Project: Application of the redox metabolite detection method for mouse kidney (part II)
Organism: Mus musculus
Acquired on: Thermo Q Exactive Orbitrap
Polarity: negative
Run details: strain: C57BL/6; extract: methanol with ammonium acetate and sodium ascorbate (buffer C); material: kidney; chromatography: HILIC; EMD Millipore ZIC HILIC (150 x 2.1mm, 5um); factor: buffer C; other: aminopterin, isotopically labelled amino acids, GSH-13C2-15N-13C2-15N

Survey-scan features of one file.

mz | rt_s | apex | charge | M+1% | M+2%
143.108 | 15 | 9.9e5 | - | - | -
100.986 | 15 | 9.1e5 | - | - | -
94.981 | 18 | 7.4e6 | - | - | -
100.986 | 33 | 1.0e6 | - | - | -
143.108 | 33 | 1.0e6 | - | - | -
94.981 | 53 | 7.7e6 | - | - | -
100.986 | 62 | 1.0e6 | - | - | -
116.929 | 68 | 8.8e5 | - | - | -
94.981 | 75 | 7.6e6 | - | - | -
143.108 | 77 | 1.0e6 | - | - | -
135.971 | 83 | 6.5e5 | - | - | -
143.108 | 92 | 1.0e6 | 1 | 11 | -
94.981 | 93 | 7.9e6 | - | - | -
100.986 | 96 | 1.0e6 | - | - | -
100.986 | 101 | 1.0e6 | - | - | -
94.981 | 102 | 8.1e6 | - | - | -
819.521 | 104 | 7.5e5 | 1 | 55 | -
747.521 | 105 | 4.4e6 | 1 | 46 | 10
865.508 | 105 | 3.4e6 | 1 | 56 | -
810.533 | 105 | 3.4e6 | 1 | 52 | 18
885.555 | 105 | 1.9e6 | 1 | 50 | 25
782.502 | 105 | 1.4e6 | 1 | 51 | 12
817.506 | 105 | 1.2e6 | 1 | 44 | -
834.532 | 105 | 1.1e6 | 1 | 56 | -
465.305 | 105 | 1.0e6 | 1 | 33 | -
461.249 | 105 | 9.2e5 | 2 | 57 | -
773.538 | 105 | 8.7e5 | 1 | 56 | 21
806.502 | 105 | 8.0e5 | 1 | 61 | -
881.524 | 105 | 7.4e5 | 1 | 44 | -
857.524 | 105 | 7.1e5 | 1 | 45 | -
404.761 | 106 | 1.3e6 | 2 | 45 | -
325.184 | 108 | 3.1e6 | 1 | 23 | 6
746.515 | 108 | 7.5e5 | - | - | -
353.201 | 108 | 6.7e5 | 1 | 18 | -
339.200 | 109 | 1.7e6 | 1 | 28 | -
311.169 | 109 | 2.9e6 | - | - | -
534.489 | 109 | 1.4e6 | 1 | 36 | -
297.153 | 109 | 1.1e6 | 1 | 15 | 7
762.513 | 109 | 1.0e6 | 1 | 48 | -
307.264 | 109 | 8.4e5 | 1 | 22 | -
772.532 | 109 | 6.7e5 | - | - | -
331.264 | 109 | 6.5e5 | 1 | 17 | -
866.560 | 111 | 6.8e6 | 1 | 54 | 26
298.943 | 111 | 4.2e6 | 1 | 4 | 4
265.148 | 111 | 3.9e6 | 1 | 12 | 5
764.528 | 111 | 1.3e6 | 1 | 52 | -
309.174 | 111 | 1.1e6 | 1 | 13 | -
844.575 | 111 | 9.5e5 | 1 | 46 | -
342.247 | 111 | 7.7e5 | 1 | 22 | -
788.526 | 111 | 7.5e5 | 1 | 55 | -
309.280 | 111 | 7.4e5 | - | - | -
283.264 | 112 | 2.4e7 | 1 | 19 | 2
327.233 | 112 | 2.2e7 | 1 | 24 | 3
852.582 | 112 | 4.9e6 | 1 | 55 | 19
329.249 | 112 | 2.2e6 | 1 | 25 | 6
766.544 | 112 | 1.3e6 | 1 | 52 | -
870.591 | 112 | 8.3e5 | 1 | 56 | -
269.248 | 112 | 6.9e5 | - | - | -
305.248 | 113 | 2.4e6 | - | - | -
301.217 | 113 | 1.6e6 | 1 | 23 | -
255.233 | 114 | 6.9e7 | 1 | 18 | 2
281.249 | 114 | 2.2e7 | 1 | 19 | -
303.233 | 114 | 1.9e7 | 1 | 20 | -
279.233 | 114 | 1.6e7 | 1 | 21 | -
227.202 | 114 | 3.4e6 | 1 | 21 | -
842.561 | 114 | 2.6e6 | 1 | 58 | -
818.559 | 114 | 2.2e6 | 1 | 46 | -
277.217 | 114 | 1.4e6 | - | - | -
820.574 | 114 | 1.3e6 | 1 | 43 | -
738.511 | 114 | 1.2e6 | - | - | -
91.022 | 114 | 8.1e5 | - | - | -
536.505 | 114 | 7.8e5 | 1 | 38 | -
241.217 | 115 | 1.0e6 | 1 | 15 | -
94.981 | 115 | 7.9e6 | - | - | -
253.217 | 115 | 6.3e6 | 1 | 17 | 8
374.245 | 115 | 3.1e6 | 1 | 23 | 3
253.181 | 115 | 9.4e5 | 1 | 17 | -
225.186 | 115 | 8.6e5 | 1 | 21 | -
722.516 | 115 | 7.0e5 | - | - | -
237.186 | 117 | 2.0e6 | 1 | 14 | -
199.170 | 118 | 1.8e6 | 1 | 12 | -
761.550 | 118 | 9.5e5 | 1 | 43 | -
223.170 | 118 | 8.1e5 | - | - | -
599.321 | 121 | 2.2e6 | 1 | 38 | -
524.278 | 121 | 2.4e6 | 1 | 28 | 4
619.291 | 121 | 1.3e6 | 1 | 35 | -
500.278 | 123 | 1.1e6 | 1 | 35 | -
185.155 | 123 | 7.8e5 | - | - | -
76.970 | 123 | 6.6e5 | - | - | -
480.310 | 124 | 1.2e6 | - | - | -
628.328 | 124 | 1.1e6 | 1 | 32 | 9
157.123 | 125 | 3.9e6 | 1 | 12 | -
201.023 | 125 | 3.7e6 | 1 | 10 | 6
230.997 | 125 | 3.7e6 | 1 | 9 | 5
226.145 | 125 | 8.4e5 | 1 | 13 | -
329.191 | 125 | 8.3e5 | - | - | -
169.123 | 125 | 8.1e5 | - | - | -
437.268 | 125 | 7.8e5 | 1 | 28 | -
584.358 | 127 | 6.2e6 | 1 | 31 | 7
582.343 | 127 | 2.0e6 | 1 | 36 | -
321.044 | 128 | 1.6e6 | 1 | 18 | 5
604.326 | 128 | 9.8e5 | - | - | -
171.139 | 128 | 1.3e7 | 1 | 11 | -
580.327 | 128 | 2.7e6 | 1 | 31 | -
409.236 | 128 | 2.6e6 | 1 | 21 | 4
452.279 | 128 | 1.3e6 | - | - | -
165.041 | 128 | 9.1e5 | - | - | -
435.252 | 128 | 7.6e5 | 1 | 23 | -
556.327 | 129 | 1.8e7 | 1 | 29 | 6
542.346 | 129 | 7.9e5 | 1 | 28 | -
763.566 | 130 | 2.2e6 | 1 | 46 | 11
794.560 | 130 | 9.6e5 | - | - | -
143.108 | 131 | 3.8e6 | 1 | 8 | -
94.981 | 134 | 9.0e6 | - | - | -
129.092 | 139 | 1.5e6 | 1 | 8 | -
153.019 | 139 | 7.1e5 | - | - | -
257.176 | 143 | 1.5e6 | 1 | 19 | -
207.012 | 143 | 8.3e5 | - | - | -
216.124 | 143 | 6.5e5 | 1 | 14 | -
251.086 | 144 | 7.5e5 | 1 | 15 | 4
142.070 | 144 | 7.3e5 | - | - | -
172.098 | 146 | 9.0e6 | 1 | 8 | -
171.103 | 146 | 1.0e6 | 1 | 14 | 75
255.160 | 146 | 7.9e5 | 1 | 15 | -
414.097 | 147 | 1.5e7 | 1 | 20 | 29
428.112 | 147 | 2.2e6 | 1 | 21 | 31
309.101 | 147 | 1.8e6 | 1 | 14 | 5
229.156 | 147 | 7.0e5 | 1 | 14 | -
135.056 | 147 | 2.7e7 | 1 | 8 | -
254.698 | 147 | 4.6e6 | 3 | 24 | -
115.076 | 147 | 4.0e6 | 1 | 6 | -
237.052 | 147 | 1.8e6 | 1 | 9 | -
204.066 | 147 | 1.5e6 | - | - | -
344.036 | 147 | 1.2e6 | 1 | 6 | -
170.082 | 147 | 1.1e6 | - | - | -
165.067 | 149 | 1.6e6 | 1 | 8 | -
121.041 | 149 | 9.2e5 | - | - | -
276.165 | 149 | 7.3e5 | 2 | 31 | -
172.991 | 152 | 2.5e6 | 1 | 6 | 5
222.026 | 156 | 1.4e6 | - | - | -
100.986 | 159 | 9.1e5 | - | - | -
143.108 | 164 | 2.3e6 | - | - | -
192.067 | 164 | 1.4e6 | - | - | -
131.071 | 164 | 6.8e5 | - | - | -
144.030 | 165 | 7.4e5 | - | - | -
158.082 | 168 | 1.2e6 | 1 | 8 | -
204.051 | 173 | 1.8e6 | - | - | -
188.986 | 173 | 8.2e5 | - | - | -
428.112 | 174 | 1.3e6 | 1 | 20 | -
144.030 | 178 | 4.0e6 | - | - | -
178.051 | 178 | 2.5e6 | 1 | 10 | -
84.009 | 180 | 1.4e6 | - | - | -
185.039 | 181 | 9.0e5 | 1 | 9 | -
121.041 | 183 | 1.1e6 | - | - | -
117.056 | 183 | 8.3e5 | - | - | -
121.030 | 184 | 2.3e6 | 1 | 8 | -
319.140 | 186 | 1.9e6 | 1 | 17 | -
125.036 | 189 | 8.6e5 | 1 | 5 | -
117.056 | 190 | 1.4e6 | 1 | 7 | -
121.041 | 193 | 6.5e6 | 1 | 6 | -
203.050 | 193 | 1.2e6 | - | - | -
146.028 | 196 | 8.1e5 | - | - | -
144.067 | 198 | 3.3e6 | 1 | 7 | -
91.022 | 198 | 7.4e5 | - | - | -
220.029 | 201 | 2.0e6 | - | - | -
404.193 | 201 | 9.9e5 | 1 | 22 | 7
134.047 | 202 | 1.1e6 | 1 | 5 | -
183.066 | 205 | 9.3e5 | 1 | 11 | -
268.046 | 205 | 9.0e5 | - | - | -
137.036 | 205 | 7.5e5 | - | - | -
204.034 | 207 | 1.0e6 | - | - | -
87.045 | 208 | 1.3e6 | - | - | -
117.019 | 208 | 7.3e5 | 1 | 7 | -
89.024 | 211 | 1.0e6 | - | - | -
100.986 | 211 | 1.0e6 | - | - | -
94.981 | 214 | 9.2e6 | - | - | -
143.108 | 219 | 1.1e6 | - | - | -
94.981 | 220 | 8.7e6 | - | - | -
305.045 | 224 | 1.9e6 | - | - | -
111.020 | 224 | 9.6e5 | - | - | -
103.040 | 229 | 1.0e6 | - | - | -
212.002 | 230 | 1.5e6 | 1 | 9 | -
153.067 | 232 | 1.5e6 | 1 | 9 | -
123.056 | 235 | 1.2e6 | 1 | 8 | -
103.040 | 238 | 2.1e6 | - | - | -
220.029 | 238 | 1.5e6 | - | - | -
111.020 | 242 | 1.1e7 | 1 | 5 | -
94.981 | 242 | 9.8e6 | - | - | -
188.093 | 242 | 7.9e5 | - | - | -
135.971 | 244 | 8.0e5 | - | - | -
75.009 | 244 | 7.2e5 | - | - | -
189.034 | 245 | 7.9e6 | 1 | 7 | 5
100.986 | 245 | 1.1e6 | - | - | -
208.029 | 248 | 1.5e6 | - | - | -
155.046 | 250 | 1.6e6 | 1 | 7 | -
307.061 | 253 | 7.8e6 | - | - | -
132.013 | 253 | 2.2e6 | - | - | -
129.031 | 253 | 7.0e5 | - | - | -
282.065 | 257 | 1.9e6 | 1 | 11 | -
117.019 | 259 | 1.8e6 | 1 | 6 | -
189.004 | 259 | 1.2e6 | - | - | -
308.064 | 259 | 8.8e5 | - | - | -
89.024 | 260 | 1.9e6 | - | - | -
76.970 | 260 | 7.6e5 | - | - | -
218.103 | 262 | 4.5e6 | 1 | 10 | 1
94.981 | 265 | 9.8e6 | - | - | -
287.041 | 269 | 1.2e6 | - | - | -
175.025 | 269 | 9.6e5 | 1 | 9 | -
134.047 | 271 | 3.5e6 | 1 | 6 | -
261.055 | 272 | 1.5e6 | 1 | 11 | -
143.108 | 274 | 1.1e6 | - | - | -
166.018 | 275 | 8.9e5 | 1 | 6 | -
103.040 | 280 | 1.1e6 | - | - | -
129.019 | 281 | 7.7e6 | - | - | -
100.986 | 281 | 1.1e6 | - | - | -
145.051 | 281 | 8.0e5 | 1 | 8 | -
248.023 | 281 | 6.9e5 | - | - | -
112.052 | 284 | 6.5e5 | - | - | -
103.040 | 286 | 2.2e6 | - | - | -
94.981 | 288 | 9.8e6 | - | - | -
413.084 | 288 | 2.1e6 | - | - | -
306.058 | 288 | 1.8e6 | - | - | -
94.981 | 294 | 1.0e7 | - | - | -
265.044 | 294 | 1.3e6 | - | - | -
111.020 | 296 | 2.0e7 | 1 | 5 | -
164.072 | 296 | 5.5e6 | 1 | 10 | -
103.040 | 296 | 3.0e6 | - | - | -
243.062 | 296 | 2.2e6 | 1 | 10 | 2
174.099 | 296 | 9.1e5 | - | - | -
89.024 | 297 | 1.8e7 | - | - | -
494.109 | 297 | 3.0e6 | 1 | 22 | -
100.986 | 299 | 1.0e6 | - | - | -
251.042 | 303 | 4.6e6 | - | - | -
232.029 | 303 | 2.2e6 | - | - | -
250.039 | 306 | 5.5e7 | - | - | -
501.085 | 306 | 7.2e6 | - | - | -
147.030 | 306 | 1.5e6 | - | - | -
154.051 | 308 | 5.5e6 | 1 | 8 | -
252.035 | 308 | 2.2e6 | - | - | -
202.018 | 308 | 7.8e5 | - | - | -
89.024 | 309 | 1.0e8 | - | - | -
129.019 | 309 | 4.6e6 | - | - | -
502.089 | 309 | 1.5e6 | - | - | -
252.043 | 311 | 7.4e5 | - | - | -
143.108 | 312 | 1.1e6 | - | - | -
89.024 | 314 | 1.4e8 | - | - | -
147.030 | 314 | 3.3e6 | - | - | -
199.038 | 314 | 1.2e6 | - | - | -
342.567 | 314 | 1.2e6 | 2 | 27 | -
91.040 | 314 | 6.9e5 | - | - | -
408.060 | 315 | 6.8e5 | - | - | -
135.031 | 316 | 2.2e7 | 1 | 6 | -
91.029 | 316 | 1.1e6 | - | - | -
90.028 | 318 | 4.9e6 | - | - | -
157.013 | 318 | 2.0e6 | 1 | 7 | -
89.021 | 318 | 1.0e6 | - | - | -
293.052 | 318 | 9.1e5 | 1 | 12 | -
348.057 | 318 | 7.0e5 | - | - | -
147.030 | 321 | 4.2e6 | 1 | 7 | -
187.042 | 324 | 4.0e6 | 1 | 8 | -
89.024 | 325 | 1.3e8 | - | - | -
186.046 | 325 | 1.0e6 | - | - | -
442.066 | 330 | 1.5e6 | - | - | -
128.035 | 331 | 1.6e6 | - | - | -
193.072 | 333 | 1.5e7 | - | - | -
90.028 | 333 | 3.0e6 | - | - | -
130.087 | 334 | 7.9e6 | 1 | 7 | -
194.075 | 336 | 1.2e6 | - | - | -
253.093 | 339 | 4.7e6 | 1 | 10 | -
90.028 | 339 | 1.7e6 | - | - | -
111.009 | 342 | 1.0e6 | - | - | -
89.024 | 343 | 5.5e7 | - | - | -
236.005 | 346 | 8.6e5 | - | - | -
142.999 | 348 | 7.8e5 | - | - | -
115.076 | 348 | 6.9e5 | - | - | -
254.015 | 349 | 3.8e6 | - | - | -
289.056 | 349 | 8.2e5 | - | - | -
160.062 | 352 | 1.6e6 | 1 | 8 | -
111.009 | 358 | 2.1e6 | - | - | -
116.072 | 358 | 1.2e6 | - | - | -
365.037 | 359 | 3.4e6 | 1 | 15 | 3
233.030 | 359 | 2.4e6 | 1 | 8 | -
155.002 | 359 | 7.6e5 | - | - | -
355.052 | 361 | 9.1e5 | 1 | 12 | -
163.025 | 361 | 7.9e5 | - | - | -
173.009 | 362 | 1.5e7 | 1 | 7 | -
99.009 | 362 | 1.5e6 | - | - | -
267.073 | 363 | 3.0e7 | 1 | 11 | 1
320.063 | 363 | 8.6e6 | 1 | 12 | 2
302.052 | 363 | 3.9e6 | 1 | 13 | 2
535.154 | 363 | 1.0e6 | - | - | -
128.035 | 364 | 3.3e7 | 1 | 5 | 1
142.999 | 364 | 3.1e6 | - | - | -
119.035 | 364 | 2.0e6 | - | - | -
85.030 | 364 | 1.5e6 | - | - | -
441.090 | 364 | 9.7e5 | 1 | 21 | 4
135.031 | 365 | 2.1e7 | 1 | 6 | -
357.089 | 365 | 5.5e6 | 1 | 12 | 1
116.072 | 367 | 3.0e6 | 1 | 4 | -
178.041 | 367 | 9.0e5 | - | - | -
178.072 | 368 | 3.2e6 | 1 | 7 | -
347.026 | 370 | 5.0e6 | - | - | -
190.036 | 370 | 4.1e6 | 1 | 7 | -
201.113 | 370 | 1.5e6 | 1 | 11 | -
145.014 | 370 | 1.3e6 | 1 | 8 | -
165.032 | 370 | 1.1e6 | 1 | 7 | -
102.020 | 370 | 9.1e5 | - | - | -
364.053 | 370 | 8.6e5 | 1 | 14 | -
175.025 | 370 | 7.1e5 | 1 | 10 | -
147.030 | 371 | 4.8e6 | 1 | 5 | -
142.999 | 371 | 2.8e6 | - | - | -
112.988 | 371 | 2.3e6 | - | - | -
94.981 | 373 | 8.6e6 | - | - | -
111.009 | 373 | 3.2e6 | 1 | 6 | -
148.044 | 373 | 1.7e6 | - | - | -
369.061 | 373 | 7.2e5 | - | - | -
348.029 | 373 | 7.1e5 | - | - | -
144.030 | 373 | 6.5e5 | - | - | -
124.991 | 374 | 1.9e6 | - | - | -
307.061 | 374 | 1.3e6 | 1 | 10 | -
226.996 | 374 | 1.0e6 | - | - | -
87.009 | 374 | 7.1e5 | - | - | -
336.058 | 374 | 6.6e5 | 1 | 13 | -
203.083 | 376 | 2.4e6 | - | - | -
101.024 | 376 | 1.8e6 | - | - | -
187.072 | 376 | 9.2e5 | - | - | -
254.698 | 378 | 8.1e5 | - | - | -
177.034 | 380 | 2.1e6 | - | - | -
71.014 | 380 | 7.7e5 | - | - | -
101.024 | 381 | 2.4e6 | 1 | 5 | -
119.035 | 381 | 2.0e6 | 1 | 4 | -
317.019 | 381 | 6.9e5 | 1 | 8 | 4
172.025 | 383 | 3.3e6 | 1 | 7 | -
337.045 | 387 | 1.5e6 | 1 | 11 | -
89.024 | 390 | 1.8e6 | - | - | -
377.050 | 390 | 1.2e6 | 1 | 12 | -
99.009 | 390 | 1.0e6 | - | - | -
185.022 | 393 | 5.7e6 | 1 | 5 | 2
294.994 | 398 | 9.4e5 | - | - | -
100.986 | 398 | 9.3e5 | - | - | -
384.051 | 398 | 8.7e5 | - | - | -
129.019 | 399 | 2.8e7 | - | - | -
391.033 | 399 | 2.4e6 | 1 | 13 | 4
75.009 | 399 | 1.8e6 | - | - | -
85.030 | 399 | 1.4e6 | - | - | -
191.020 | 401 | 4.3e7 | 1 | 7 | -
383.047 | 401 | 7.1e6 | - | - | -
163.061 | 401 | 1.9e6 | - | - | -
405.029 | 401 | 8.2e5 | 1 | 15 | 4
115.004 | 401 | 7.3e5 | - | - | -
130.023 | 405 | 1.5e6 | - | - | -
259.130 | 407 | 1.0e6 | 1 | 12 | -
85.030 | 408 | 1.2e6 | - | - | -
151.026 | 410 | 1.4e7 | 1 | 5 | -
192.033 | 416 | 6.6e5 | - | - | -
249.055 | 416 | 6.5e5 | - | - | -
152.996 | 417 | 9.8e6 | - | - | -
116.072 | 417 | 2.3e6 | - | - | -
345.023 | 420 | 1.5e6 | 1 | 11 | -
94.981 | 420 | 7.7e6 | - | - | -
100.986 | 422 | 1.0e6 | - | - | -
143.108 | 422 | 9.1e5 | - | - | -
254.015 | 423 | 1.3e6 | 1 | 9 | -
116.072 | 425 | 3.2e6 | 1 | 6 | -
147.030 | 431 | 3.1e6 | - | - | -
282.084 | 432 | 1.5e6 | 1 | 12 | -
145.014 | 432 | 7.0e5 | - | - | -
391.572 | 435 | 2.9e6 | 2 | 36 | -
784.155 | 438 | 2.5e6 | 1 | 35 | 8
114.056 | 438 | 7.9e5 | - | - | -
105.019 | 441 | 5.0e6 | 1 | 3 | 1
94.981 | 443 | 7.8e6 | - | - | -
206.031 | 443 | 6.0e6 | 1 | 7 | 2
392.150 | 444 | 8.7e5 | - | - | -
114.056 | 444 | 9.9e5 | - | - | -
151.061 | 448 | 6.7e5 | - | - | -
180.067 | 450 | 2.4e6 | 1 | 10 | -
261.062 | 451 | 1.2e6 | - | - | -
190.036 | 454 | 8.1e6 | - | - | -
268.050 | 454 | 1.7e6 | 1 | 9 | 2
88.004 | 454 | 1.1e6 | - | - | -
130.015 | 457 | 6.1e6 | - | - | -
272.944 | 457 | 1.3e6 | - | - | -
270.946 | 457 | 1.3e6 | - | - | -
174.013 | 460 | 7.9e5 | - | - | -
94.981 | 462 | 7.8e6 | - | - | -
88.004 | 462 | 1.3e6 | - | - | -
103.004 | 463 | 1.3e7 | - | - | -
173.009 | 463 | 1.1e7 | - | - | -
363.038 | 465 | 9.9e5 | 1 | 12 | -
335.043 | 468 | 1.6e7 | 1 | 11 | -
334.047 | 468 | 3.9e6 | - | - | -
163.018 | 469 | 7.4e5 | - | - | -
331.053 | 471 | 3.2e6 | - | - | -
103.004 | 472 | 2.0e7 | - | - | -
167.021 | 474 | 4.3e6 | - | - | -
355.052 | 474 | 3.3e6 | - | - | -
327.057 | 475 | 6.6e6 | 1 | 11 | 3
163.025 | 475 | 1.2e8 | 1 | 6 | 1
98.967 | 475 | 2.2e6 | - | - | -
